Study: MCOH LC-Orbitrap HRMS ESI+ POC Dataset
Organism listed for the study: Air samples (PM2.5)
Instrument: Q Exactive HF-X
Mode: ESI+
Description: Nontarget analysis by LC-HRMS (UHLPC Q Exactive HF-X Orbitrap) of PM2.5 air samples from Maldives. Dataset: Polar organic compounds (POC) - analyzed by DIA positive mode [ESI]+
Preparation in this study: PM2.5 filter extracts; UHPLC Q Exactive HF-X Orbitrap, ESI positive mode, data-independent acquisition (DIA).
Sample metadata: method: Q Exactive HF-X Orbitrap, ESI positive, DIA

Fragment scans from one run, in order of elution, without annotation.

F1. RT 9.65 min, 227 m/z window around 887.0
87.050 <11.29> 89.066 <24.32> 100.116 <23.96> 182.191 <10.75> 209.165 <27.64> 210.149 <37.16> 679.513 <100.00> 680.516 <40.50> 681.518 <11.94> 717.459 <11.07>

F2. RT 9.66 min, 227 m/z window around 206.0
53.039 <15.28> 55.055 <39.79> 65.039 <18.33> 67.054 <16.14> 79.059 <19.45> 81.077 <15.31> 91.059 <29.81> 93.074 <14.89> 95.054 <28.54> 100.116 <100.00>

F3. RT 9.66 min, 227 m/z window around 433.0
55.055 <100.00> 100.116 <61.87> 163.644 <22.73> 182.154 <25.39> 209.165 <20.15> 210.149 <65.43> 213.178 <40.06> 227.176 <53.81> 326.280 <15.17> 343.307 <64.11>

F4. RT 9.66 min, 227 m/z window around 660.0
55.055 <10.20> 83.093 <14.32> 100.116 <100.00> 101.118 <6.32> 111.044 <11.72> 128.071 <11.63> 139.087 <6.65> 182.154 <49.54> 209.165 <20.48> 210.149 <31.69>

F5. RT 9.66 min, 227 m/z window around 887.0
87.050 <10.18> 89.066 <21.98> 100.116 <23.47> 182.191 <13.49> 209.165 <23.44> 210.149 <37.48> 679.513 <100.00> 680.516 <40.82> 681.519 <10.75> 701.495 <11.96>

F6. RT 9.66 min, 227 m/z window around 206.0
53.039 <16.03> 55.055 <39.60> 65.039 <22.36> 67.054 <17.07> 79.059 <20.79> 81.077 <16.80> 91.060 <34.67> 93.074 <15.45> 95.054 <29.74> 100.116 <100.00>

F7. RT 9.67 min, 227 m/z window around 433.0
55.055 <100.00> 83.093 <14.07> 100.116 <60.79> 163.644 <22.97> 182.154 <22.62> 209.165 <17.10> 210.149 <59.57> 213.178 <33.47> 227.176 <52.98> 343.307 <59.08>

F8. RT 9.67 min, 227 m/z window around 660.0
55.055 <10.35> 83.093 <14.39> 100.116 <100.00> 111.044 <11.40> 128.071 <11.66> 139.087 <7.50> 182.154 <48.58> 209.165 <20.89> 210.149 <34.42> 226.192 <6.20>

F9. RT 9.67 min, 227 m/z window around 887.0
87.050 <13.94> 89.066 <29.17> 100.116 <26.51> 182.191 <12.67> 209.165 <29.42> 210.149 <43.21> 679.513 <100.00> 680.516 <46.14> 681.519 <11.84> 701.494 <23.19>

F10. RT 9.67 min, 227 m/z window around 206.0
53.039 <16.05> 55.055 <35.69> 65.039 <23.17> 67.054 <16.77> 79.059 <23.29> 81.077 <17.92> 91.059 <37.26> 93.074 <17.42> 95.054 <30.96> 100.116 <100.00>

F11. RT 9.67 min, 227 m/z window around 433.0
55.055 <100.00> 83.093 <15.43> 100.116 <61.96> 163.644 <23.35> 182.154 <23.82> 209.165 <16.87> 210.149 <62.11> 213.178 <38.55> 227.176 <52.29> 343.307 <62.45>

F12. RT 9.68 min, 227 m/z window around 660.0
55.055 <10.24> 83.093 <14.32> 100.116 <100.00> 101.118 <6.77> 111.044 <11.51> 128.071 <12.10> 139.087 <7.55> 182.154 <50.54> 209.165 <22.27> 210.149 <34.57>
